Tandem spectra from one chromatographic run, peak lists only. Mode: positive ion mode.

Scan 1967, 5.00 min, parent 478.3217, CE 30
strong (>30%): 478.3206
medium (5-30%): 89.0602
weak (<5%): 58.0005 136.9403 205.0322 226.7394 234.7723 295.7980

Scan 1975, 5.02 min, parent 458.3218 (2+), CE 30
strong (>30%): 65.4772 65.5437 71.0865 89.0604 92.0776 133.0859 142.6008 209.8132 294.4511 357.0996 438.8482 589.5971 767.2794 796.7136

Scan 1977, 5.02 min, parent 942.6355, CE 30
strong (>30%): 89.0603 92.0775 115.1425 615.5282

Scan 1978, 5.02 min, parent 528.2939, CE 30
strong (>30%): 59.0613 92.0773 103.9343 109.1012 160.0454 229.1430 237.2809 520.6913

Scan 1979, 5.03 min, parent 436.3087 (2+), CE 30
strong (>30%): 71.0863 97.7594 118.5839 177.4114 275.5320 658.6682

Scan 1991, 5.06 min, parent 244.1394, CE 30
strong (>30%): 98.9757 116.9861 119.0194 142.0350 160.0452 161.0664
medium (5-30%): 101.0087 104.9921 118.9676 134.9964 137.0291 140.0024 158.0122 171.8624 176.9829 177.9812 179.0763 207.1404 215.0630 242.2838

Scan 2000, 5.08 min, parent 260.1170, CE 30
strong (>30%): 98.9758 116.9861
medium (5-30%): 104.9927 114.9829 132.1382 134.9960 135.9567 140.0018 142.0349 153.9673 157.9750 158.0122 158.9725 160.0445 175.9853 176.0228 176.9828 177.0429 194.9931
weak (<5%): 177.9807

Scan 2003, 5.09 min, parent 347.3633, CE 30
strong (>30%): 118.1228 230.2476
medium (5-30%): 59.9052 66.9310 155.1823 157.0253 164.9309

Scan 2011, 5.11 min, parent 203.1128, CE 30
strong (>30%): 57.0709 98.9757 149.0233 176.9830 177.9802
medium (5-30%): 86.0971 92.0778 101.0089 114.9831 115.9868 116.9862 118.9675 119.0191 132.9936 133.9911 134.9963 135.9566 137.0293 139.9877 141.1020 142.0347 150.0270 153.9670 158.9725 159.9706 160.0458 161.0666 164.9305 179.9784 181.9783 201.1607
weak (<5%): 73.9567 109.1137 142.9482 159.1147

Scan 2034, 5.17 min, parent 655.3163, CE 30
strong (>30%): 78.9301 120.1164 275.9534 543.1911 599.2599

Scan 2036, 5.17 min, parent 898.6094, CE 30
strong (>30%): 70.9873 89.0608 192.1015 203.8335 249.8451 366.1612 608.0616 713.8766

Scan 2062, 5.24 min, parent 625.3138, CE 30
strong (>30%): 70.9415 89.0608 93.0835 128.9539 165.8550 250.9382 439.9525 496.6627 585.5411 593.3904 625.3073

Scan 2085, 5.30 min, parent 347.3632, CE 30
strong (>30%): 118.1228 230.2477
medium (5-30%): 59.0613 81.9455 92.0778 120.1000 128.9537 177.9334 277.8988

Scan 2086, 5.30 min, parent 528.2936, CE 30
strong (>30%): 54.9757 102.1279 173.1638 199.1576 227.9873 256.8866 326.0347 426.3158

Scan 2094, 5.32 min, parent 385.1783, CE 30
strong (>30%): 59.0611 88.1125 92.0763 105.0701 112.1038 243.7238 283.2983 332.1391 332.1790 385.1809

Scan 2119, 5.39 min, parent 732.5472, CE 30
strong (>30%): 89.0602 92.0771 133.0861 184.0733 267.8706 274.7663 458.0682 656.9644
medium (5-30%): 57.9842 111.0885

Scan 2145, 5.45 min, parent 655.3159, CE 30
strong (>30%): 51.9317 92.0793 122.0519 160.0578 179.0577 184.0737 543.1934

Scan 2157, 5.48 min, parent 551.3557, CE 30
strong (>30%): 551.3544
medium (5-30%): 71.0596 91.9501 341.3750 407.0710

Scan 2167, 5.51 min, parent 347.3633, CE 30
strong (>30%): 118.1229 230.2474
medium (5-30%): 61.0694 92.0773 130.9986 222.9128 262.9807

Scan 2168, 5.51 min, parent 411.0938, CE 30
strong (>30%): 59.0613 74.9347 163.9509 202.0916

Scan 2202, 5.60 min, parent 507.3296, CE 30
strong (>30%): 507.3297
medium (5-30%): 92.0780 184.0735 237.1537

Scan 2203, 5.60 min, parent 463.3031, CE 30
strong (>30%): 59.0613 463.3012
medium (5-30%): 136.9404 167.9055

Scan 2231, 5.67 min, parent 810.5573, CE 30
strong (>30%): 89.0603 133.0857 184.0749 247.2059 428.0068 621.1372

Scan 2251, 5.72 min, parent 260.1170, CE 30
strong (>30%): 98.9758 116.9861 176.9829
medium (5-30%): 104.9924 114.9830 117.0223 132.1381 134.9972 135.9560 140.0018 153.9669 158.0125 158.9726 160.0455 175.9849 176.0230 177.0431 194.9947
weak (<5%): 177.0186 195.9890 258.2761

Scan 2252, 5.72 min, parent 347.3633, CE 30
strong (>30%): 118.1230 230.2476
medium (5-30%): 54.9181 92.0773 118.1352 128.9537 166.7932 263.0510 282.2181

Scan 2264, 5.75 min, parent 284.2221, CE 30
strong (>30%): 59.0613 79.9337 83.0862 92.0756 92.0808 95.0859 104.9928 106.9939 109.1017 120.9663 219.1627 250.1866

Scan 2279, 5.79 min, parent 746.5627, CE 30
strong (>30%): 89.0604 92.0756 133.0859 184.0733
medium (5-30%): 318.0674

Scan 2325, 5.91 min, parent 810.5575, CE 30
strong (>30%): 64.0039 87.0451 89.0604 89.9878 136.0590 412.0353 595.3110 625.6696 734.6531

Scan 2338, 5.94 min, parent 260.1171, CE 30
strong (>30%): 98.9758 116.9861 176.9828
medium (5-30%): 114.9827 132.1383 134.9964 135.9564 140.0020 153.9671 158.0125 158.9720 160.0456 175.9848 176.0228 177.0435
weak (<5%): 92.0776 159.0326 177.0171

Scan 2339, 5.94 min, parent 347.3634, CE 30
strong (>30%): 118.1226 230.2480
medium (5-30%): 53.8988 56.0017 77.8947 128.9531

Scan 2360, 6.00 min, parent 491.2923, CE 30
strong (>30%): 55.0215 55.9298 57.0707 59.0612 88.1126 92.0759 136.9109 149.0959 180.0266 184.2103 258.8338 363.1696 364.1750 385.2604

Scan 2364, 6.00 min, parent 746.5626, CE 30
strong (>30%): 89.0603 133.0859 184.0733
medium (5-30%): 67.0491 68.9826 105.9480 114.9920 213.7754 310.7876 509.5113

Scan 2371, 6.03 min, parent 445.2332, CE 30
strong (>30%): 59.0612
medium (5-30%): 66.8806 114.1399 128.1649 146.0185 167.9825 202.7610

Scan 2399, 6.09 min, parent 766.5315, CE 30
strong (>30%): 71.0865 73.9568 79.0073 89.0603 92.0759 170.2066 240.3040 256.8394 269.8025 426.4133 430.7089 579.7183 642.9599

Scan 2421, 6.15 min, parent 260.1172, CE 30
strong (>30%): 98.9758 116.9862
medium (5-30%): 132.1382 134.9965 135.0328 140.0019 153.9671 158.0123 158.9726 160.0455 175.9852 176.0228 176.9832 177.0437 177.9808
weak (<5%): 92.0783 104.9924 114.9830 135.9564 159.0336 178.0562 194.9945

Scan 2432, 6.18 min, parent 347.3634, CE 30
strong (>30%): 118.1226 230.2475
medium (5-30%): 54.9503 92.0762 103.0588 104.9924 152.1636

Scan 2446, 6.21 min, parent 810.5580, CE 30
strong (>30%): 58.9443 62.0273 89.0602 355.6833 498.3778 501.3639 605.9506

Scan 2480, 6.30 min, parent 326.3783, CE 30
strong (>30%): 326.3783
medium (5-30%): 69.8995 92.0757 104.9924 161.8380 261.2709 268.2621
weak (<5%): 59.0614

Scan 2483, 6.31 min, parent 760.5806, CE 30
strong (>30%): 89.0607 184.0732
medium (5-30%): 65.9746 92.0775 133.0859 469.1999 621.2880 713.8817

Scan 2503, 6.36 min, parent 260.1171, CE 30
strong (>30%): 98.9758 116.9862
medium (5-30%): 114.9829 132.1385 134.9966 140.0020 153.9677 158.0125 158.9725 160.0453 175.9850 176.0228 176.9831 177.0433 177.9804 258.2794
weak (<5%): 104.9929 146.1542 159.0074 159.0336 177.0184 194.9933

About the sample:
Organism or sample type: Homo sapiens
MS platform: Thermo Q Exactive Orbitrap
Run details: material: cultured cells; strain: mobilized peripheral blood CD34+ cells; chromatography: Reversed phase; ACQUITY UPLC HSS T3 (150 x 2.1mm,1.8um); group: mPB-CD34+
Project: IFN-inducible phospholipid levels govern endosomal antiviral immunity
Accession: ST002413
